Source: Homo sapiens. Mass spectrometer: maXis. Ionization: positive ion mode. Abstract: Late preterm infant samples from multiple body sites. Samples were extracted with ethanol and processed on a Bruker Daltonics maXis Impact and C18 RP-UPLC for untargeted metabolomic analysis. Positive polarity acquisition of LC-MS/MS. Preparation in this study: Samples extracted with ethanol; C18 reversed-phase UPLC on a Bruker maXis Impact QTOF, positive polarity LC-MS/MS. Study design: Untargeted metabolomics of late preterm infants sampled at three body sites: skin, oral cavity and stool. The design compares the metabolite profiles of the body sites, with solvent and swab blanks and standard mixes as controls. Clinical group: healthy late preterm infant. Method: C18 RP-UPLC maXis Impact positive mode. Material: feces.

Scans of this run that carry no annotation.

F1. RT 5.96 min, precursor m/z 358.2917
1) 83.0870[5]
2) 85.0285[100]
3) 86.0308[6]
4) 95.0865[5]
5) 105.0331[85]
6) 107.0868[5]
7) 109.1012[8]
8) 121.0274[93]
9) 121.1013[4]
10) 122.0316[7]
11) 133.1007[6]
12) 135.1144[6]
13) 144.1009[11]
14) 147.1119[4]
15) 149.0600[11]
16) 159.1147[6]
17) 161.1351[4]
18) 163.0742[62]
19) 164.0777[13]
20) 179.0684[54]
21) 180.0721[8]
22) 187.1469[4]
23) 197.1876[7]
24) 201.1628[4]
25) 261.1817[4]
26) 299.2209[21]
27) 356.3497[10]
28) 358.2924[57]

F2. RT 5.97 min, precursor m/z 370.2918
1) 81.0697[4]
2) 83.0859[2]
3) 85.0288[100]
4) 86.0321[4]
5) 97.0651[2]
6) 105.0339[2]
7) 109.0976[3]
8) 121.1019[3]
9) 125.0964[3]
10) 133.0632[2]
11) 133.1027[2]
12) 135.0424[3]
13) 135.1158[7]
14) 137.0961[2]
15) 139.1104[3]
16) 144.1001[17]
17) 149.0592[6]
18) 157.0497[2]
19) 161.0574[4]
20) 163.0731[2]
21) 165.0569[2]
22) 191.1777[5]
23) 209.1902[3]
24) 268.2635[7]
25) 311.2183[16]
26) 312.2198[6]
27) 368.2779[2]
28) 370.2920[86]

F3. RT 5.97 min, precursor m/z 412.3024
1) 79.0556[3]
2) 81.0707[5]
3) 83.0852[2]
4) 85.0294[11]
5) 93.0697[6]
6) 95.0844[8]
7) 97.0647[4]
8) 107.0850[9]
9) 109.1006[17]
10) 111.0787[2]
11) 111.1182[2]
12) 121.1003[32]
13) 122.1033[3]
14) 123.1160[5]
15) 125.0949[3]
16) 135.1159[22]
17) 141.1264[2]
18) 144.1004[13]
19) 145.0484[4]
20) 149.1310[7]
21) 165.1619[2]
22) 191.1783[31]
23) 192.1806[5]
24) 209.1881[10]
25) 215.1783[3]
26) 233.1859[2]
27) 251.1972[4]
28) 412.3028[100]

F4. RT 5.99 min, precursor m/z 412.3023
1) 67.0562[3]
2) 79.0551[6]
3) 81.0716[5]
4) 83.0853[3]
5) 85.0286[13]
6) 91.0551[3]
7) 93.0695[8]
8) 95.0853[13]
9) 97.0653[3]
10) 107.0843[9]
11) 109.1007[16]
12) 111.0796[4]
13) 111.1157[3]
14) 121.1004[32]
15) 122.1048[3]
16) 123.1144[7]
17) 135.1159[24]
18) 136.1210[3]
19) 144.1007[15]
20) 145.0492[3]
21) 149.0578[3]
22) 149.1313[8]
23) 191.1781[33]
24) 192.1812[5]
25) 209.1885[10]
26) 210.1928[2]
27) 251.1972[5]
28) 412.3023[100]

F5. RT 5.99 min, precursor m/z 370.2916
1) 69.0727[2]
2) 81.0695[3]
3) 83.0869[3]
4) 85.0286[100]
5) 86.0326[6]
6) 93.0695[4]
7) 95.0847[3]
8) 97.1016[2]
9) 105.0328[13]
10) 105.0701[2]
11) 107.0847[3]
12) 109.1022[5]
13) 125.0947[2]
14) 133.0615[3]
15) 135.0435[3]
16) 135.1141[7]
17) 139.1112[2]
18) 144.1005[20]
19) 149.0579[38]
20) 149.1311[3]
21) 150.0618[3]
22) 159.0765[2]
23) 163.0758[2]
24) 191.1792[6]
25) 209.1884[6]
26) 311.2194[14]
27) 312.2216[3]
28) 370.2912[60]

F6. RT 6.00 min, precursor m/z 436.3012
1) 79.0546[8]
2) 81.0716[11]
3) 91.0544[16]
4) 93.0686[19]
5) 105.0329[16]
6) 105.0691[15]
7) 107.0854[12]
8) 109.0980[7]
9) 117.0688[10]
10) 119.0843[30]
11) 123.0795[7]
12) 123.1178[10]
13) 131.0826[15]
14) 133.1008[7]
15) 135.0800[8]
16) 135.1145[8]
17) 144.1005[13]
18) 145.0990[20]
19) 147.1153[12]
20) 149.0581[48]
21) 149.1313[14]
22) 159.1161[10]
23) 161.1283[7]
24) 163.0740[7]
25) 189.1633[11]
26) 215.1759[17]
27) 233.1854[7]
28) 436.3008[100]

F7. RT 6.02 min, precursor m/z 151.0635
1) 77.0395[26]
2) 78.0427[3]
3) 95.0491[34]
4) 96.0522[4]
5) 105.0347[100]
6) 106.0376[17]
7) 149.0584[18]

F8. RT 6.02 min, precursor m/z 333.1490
1) 105.0331[29]
2) 106.0364[3]
3) 149.0584[100]
4) 150.0618[11]
5) 178.9999[1]
6) 197.0101[2]
7) 215.0204[4]

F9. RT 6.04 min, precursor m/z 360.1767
1) 95.0488[1]
2) 105.0327[29]
3) 106.0365[3]
4) 149.0582[100]
5) 150.0618[12]
6) 163.0741[1]

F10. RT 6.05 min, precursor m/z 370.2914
1) 79.0553[1]
2) 81.0702[1]
3) 83.0862[1]
4) 85.0287[100]
5) 86.0329[5]
6) 93.0700[2]
7) 95.0853[2]
8) 97.0648[3]
9) 103.0373[1]
10) 105.0329[5]
11) 107.0856[3]
12) 109.1003[3]
13) 121.0997[6]
14) 123.1155[2]
15) 129.0775[1]
16) 135.1157[6]
17) 144.1003[15]
18) 145.1029[1]
19) 149.0581[19]
20) 149.1306[3]
21) 157.0477[2]
22) 191.1769[7]
23) 209.1872[4]
24) 311.2174[16]
25) 312.2215[2]
26) 370.2913[63]

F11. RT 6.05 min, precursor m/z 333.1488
1) 95.0490[1]
2) 105.0330[29]
3) 106.0363[3]
4) 149.0582[100]
5) 150.0616[10]
6) 178.9994[2]
7) 197.0100[3]
8) 215.0203[5]

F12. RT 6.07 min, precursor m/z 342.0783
1) 77.0394[3]
2) 95.0494[5]
3) 105.0329[100]
4) 106.0365[8]
5) 148.9903[2]
6) 149.0579[55]
7) 150.0614[4]
8) 150.9827[15]
9) 153.9903[2]
10) 163.0732[19]
11) 164.0762[2]
12) 168.9926[8]
13) 176.9976[4]
14) 182.9731[2]
15) 186.2200[3]
16) 194.9710[4]
17) 195.0078[11]
18) 200.9808[2]
19) 212.9820[16]
20) 220.9873[3]
21) 230.9918[6]
22) 238.9955[15]
23) 240.0017[3]
24) 257.0075[2]
25) 265.0097[5]
26) 283.0224[19]
27) 284.0245[3]
28) 285.0232[2]

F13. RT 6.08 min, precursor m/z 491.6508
1) 105.0330[39]
2) 106.0363[3]
3) 149.0580[61]
4) 150.0614[7]
5) 160.9884[2]
6) 178.9998[4]
7) 197.0098[6]
8) 215.0201[11]
9) 249.0397[1]
10) 267.0504[6]
11) 268.0536[1]
12) 273.0737[2]
13) 285.0609[9]
14) 286.0632[1]
15) 334.0926[100]
16) 335.0955[12]
17) 336.0900[2]
18) 345.0599[4]
19) 371.0758[12]
20) 372.0788[2]
21) 389.0858[9]
22) 390.0896[2]
23) 475.1013[27]
24) 476.1045[8]
25) 477.1053[2]

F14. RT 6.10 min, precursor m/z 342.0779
1) 77.0382[2]
2) 95.0492[5]
3) 105.0329[100]
4) 106.0357[8]
5) 123.0065[1]
6) 149.0578[51]
7) 150.0614[5]
8) 150.9817[13]
9) 151.9860[2]
10) 163.0733[22]
11) 164.0773[2]
12) 168.9927[8]
13) 176.9979[3]
14) 179.0011[1]
15) 194.9716[2]
16) 195.0070[9]
17) 212.9814[15]
18) 213.9852[2]
19) 215.0215[3]
20) 220.9853[2]
21) 226.9836[2]
22) 230.9908[4]
23) 238.9968[13]
24) 239.9992[1]
25) 257.0069[2]
26) 265.0112[4]
27) 283.0224[16]
28) 284.0257[4]

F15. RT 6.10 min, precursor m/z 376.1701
1) 105.0328[20]
2) 106.0352[1]
3) 149.0578[100]
4) 150.0612[11]
5) 151.0629[1]

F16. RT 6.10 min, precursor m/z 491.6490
1) 86.0970[1]
2) 104.1062[5]
3) 105.0327[38]
4) 106.0359[3]
5) 124.9981[1]
6) 149.0579[60]
7) 150.0611[7]
8) 160.9887[1]
9) 178.9992[3]
10) 184.0710[26]
11) 197.0091[7]
12) 215.0200[11]
13) 249.0409[1]
14) 267.0505[6]
15) 273.0746[2]
16) 285.0607[9]
17) 286.0665[1]
18) 334.0923[100]
19) 335.0953[12]
20) 336.0905[2]
21) 345.0605[3]
22) 371.0754[11]
23) 372.0782[3]
24) 389.0857[10]
25) 390.0898[2]
26) 475.1005[27]
27) 476.1035[8]
28) 477.1062[2]

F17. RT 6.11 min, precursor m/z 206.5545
1) 77.0403[10]
2) 95.0487[46]
3) 105.0345[100]
4) 106.0356[9]
5) 117.0019[10]
6) 150.9806[11]
7) 160.9895[24]
8) 178.9994[71]
9) 197.0097[91]

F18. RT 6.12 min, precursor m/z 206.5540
1) 77.0389[19]
2) 95.0487[22]
3) 105.0335[100]
4) 106.0359[10]
5) 160.9890[17]
6) 178.9989[32]
7) 184.0020[6]
8) 197.0091[70]
9) 198.0114[9]

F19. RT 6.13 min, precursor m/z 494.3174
1) 104.1060[13]
2) 105.0325[51]
3) 106.0363[4]
4) 124.9979[3]
5) 149.0577[73]
6) 150.0614[9]
7) 160.9883[2]
8) 178.9992[5]
9) 184.0706[51]
10) 185.0732[3]
11) 197.0089[8]
12) 215.0196[14]
13) 267.0503[7]
14) 273.0736[3]
15) 285.0606[11]
16) 311.2525[2]
17) 334.0919[100]
18) 335.0943[13]
19) 336.0882[2]
20) 345.0613[4]
21) 371.0746[13]
22) 372.0783[4]
23) 389.0849[12]
24) 390.0883[3]
25) 475.0995[29]
26) 476.1035[12]
27) 477.1060[2]
28) 494.3178[9]

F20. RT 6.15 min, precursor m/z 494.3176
1) 86.0968[4]
2) 104.1064[15]
3) 105.0327[58]
4) 106.0355[6]
5) 124.9982[4]
6) 149.0575[83]
7) 150.0617[10]
8) 178.9985[4]
9) 184.0703[60]
10) 185.0730[4]
11) 197.0088[9]
12) 215.0200[17]
13) 258.1064[2]
14) 267.0501[9]
15) 273.0750[3]
16) 285.0606[12]
17) 311.2551[3]
18) 334.0919[100]
19) 335.0940[13]
20) 336.0883[4]
21) 345.0597[4]
22) 371.0753[15]
23) 372.0790[4]
24) 389.0844[10]
25) 390.0875[3]
26) 475.0995[32]
27) 476.1031[11]
28) 494.3174[8]

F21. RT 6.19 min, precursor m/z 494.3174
1) 86.0979[3]
2) 104.1058[14]
3) 105.0321[59]
4) 106.0373[4]
5) 121.0980[3]
6) 124.9987[4]
7) 149.0578[72]
8) 150.0616[11]
9) 179.0001[5]
10) 184.0706[65]
11) 185.0714[3]
12) 197.0074[7]
13) 215.0184[13]
14) 258.1084[3]
15) 267.0510[8]
16) 282.0789[8]
17) 285.0607[11]
18) 286.0665[3]
19) 334.0919[100]
20) 335.0935[16]
21) 336.0916[3]
22) 345.0604[5]
23) 371.0750[12]
24) 372.0773[4]
25) 389.0845[14]
26) 475.0995[27]
27) 476.1035[8]
28) 494.3148[12]

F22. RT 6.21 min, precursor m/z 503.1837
1) 99.0436[3]
2) 105.0326[13]
3) 149.0575[100]
4) 150.0613[11]
5) 193.0830[5]
6) 282.0793[4]
7) 337.1231[2]

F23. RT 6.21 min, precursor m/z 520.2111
1) 86.0968[1]
2) 99.0433[4]
3) 105.0323[11]
4) 124.9972[1]
5) 149.0576[100]
6) 150.0614[12]
7) 184.0703[49]
8) 185.0738[3]
9) 193.0826[8]
10) 194.0863[1]
11) 271.0690[1]
12) 293.0974[1]
13) 333.0891[1]
14) 337.1232[5]
15) 337.2675[3]
16) 517.3723[1]

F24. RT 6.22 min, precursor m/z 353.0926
1) 93.0693[3]
2) 95.0855[5]
3) 105.0327[6]
4) 121.0266[6]
5) 149.0560[14]
6) 164.9910[3]
7) 212.9784[4]
8) 233.0756[100]
9) 234.0764[11]
10) 296.2531[5]
11) 351.2099[8]

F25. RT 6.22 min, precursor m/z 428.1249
1) 105.0327[94]
2) 121.1015[7]
3) 133.0985[6]
4) 145.0152[7]
5) 149.0583[34]
6) 163.0234[22]
7) 165.0895[9]
8) 173.1294[10]
9) 178.9991[9]
10) 181.0348[19]
11) 197.0090[9]
12) 215.0184[22]
13) 245.0287[21]
14) 257.0720[7]
15) 263.0384[51]
16) 267.0479[17]
17) 271.0690[100]
18) 285.0602[19]
19) 289.0490[8]
20) 349.0538[8]
21) 367.0604[6]
22) 371.0768[8]
23) 389.0819[5]
24) 391.2354[5]
25) 391.2667[5]
26) 425.1541[10]
27) 426.1548[5]

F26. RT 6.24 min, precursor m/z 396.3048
1) 81.0691[4]
2) 83.0860[3]
3) 85.0281[80]
4) 86.0321[6]
5) 95.0854[8]
6) 105.0322[2]
7) 107.0839[4]
8) 109.0999[8]
9) 111.1147[3]
10) 119.0827[4]
11) 121.0997[3]
12) 123.1153[4]
13) 133.0976[4]
14) 135.1150[5]
15) 144.0996[19]
16) 145.1044[2]
17) 147.1146[7]
18) 151.1070[2]
19) 151.1444[2]
20) 157.0468[4]
21) 161.1296[4]
22) 215.0208[5]
23) 217.1906[6]
24) 235.2033[3]
25) 253.1383[2]
26) 277.0995[6]
27) 373.2184[3]
28) 396.3050[100]

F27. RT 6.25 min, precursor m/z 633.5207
1) 83.0863[5]
2) 95.0839[6]
3) 97.1014[6]
4) 105.0324[8]
5) 109.0991[5]
6) 111.1142[6]
7) 121.0997[6]
8) 133.0997[6]
9) 135.1146[5]
10) 141.1252[7]
11) 147.1137[6]
12) 149.0574[100]
13) 150.0615[18]
14) 151.1114[5]
15) 155.1046[7]
16) 155.1400[10]
17) 245.2227[19]
18) 253.2477[8]
19) 263.2337[23]
20) 279.2292[17]
21) 281.2436[47]
22) 282.2424[7]
23) 297.2362[7]
24) 299.2537[62]
25) 300.2561[12]
26) 334.0898[8]
27) 337.1004[22]
28) 631.3370[4]

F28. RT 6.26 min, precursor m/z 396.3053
1) 69.0707[3]
2) 81.0695[6]
3) 85.0282[100]
4) 86.0316[3]
5) 91.0539[5]
6) 93.0695[3]
7) 95.0852[7]
8) 97.1008[3]
9) 107.0849[6]
10) 109.0983[5]
11) 123.0800[3]
12) 133.0988[5]
13) 135.1160[5]
14) 137.0940[3]
15) 144.0998[21]
16) 147.1139[6]
17) 149.0585[7]
18) 149.1292[3]
19) 151.1098[3]
20) 161.1298[5]
21) 197.0103[5]
22) 215.0189[5]
23) 217.1914[7]
24) 235.2029[3]
25) 277.0991[3]
26) 337.2349[3]
27) 373.2240[3]
28) 396.3048[76]

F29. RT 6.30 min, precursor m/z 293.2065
1) 81.0679[6]
2) 95.0487[13]
3) 101.0229[9]
4) 105.0329[35]
5) 109.0630[6]
6) 121.0624[7]
7) 149.0506[6]
8) 149.0929[8]
9) 151.1097[48]
10) 160.9880[10]
11) 165.0042[7]
12) 174.9900[8]
13) 178.9991[36]
14) 192.9990[19]
15) 196.9877[7]
16) 197.0093[61]
17) 215.0190[100]
18) 216.0217[12]
19) 231.0490[10]
20) 233.0303[8]
21) 233.0677[8]
22) 241.0318[6]
23) 247.0830[8]
24) 249.0583[20]
25) 267.0544[14]
26) 285.0592[22]
27) 286.0674[6]
28) 293.2059[86]

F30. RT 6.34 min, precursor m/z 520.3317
1) 86.0964[5]
2) 104.1058[25]
3) 105.0316[1]
4) 105.1079[2]
5) 124.9983[6]
6) 149.0561[2]
7) 157.0807[1]
8) 163.0716[3]
9) 184.0702[100]
10) 185.0731[7]
11) 186.0748[1]
12) 258.1044[2]
13) 261.1049[2]
14) 305.0940[2]
15) 337.2688[4]
16) 338.2708[1]
17) 403.1702[1]
18) 409.1186[1]
19) 502.3199[5]
20) 517.3763[2]
21) 518.3790[1]
22) 520.3304[19]
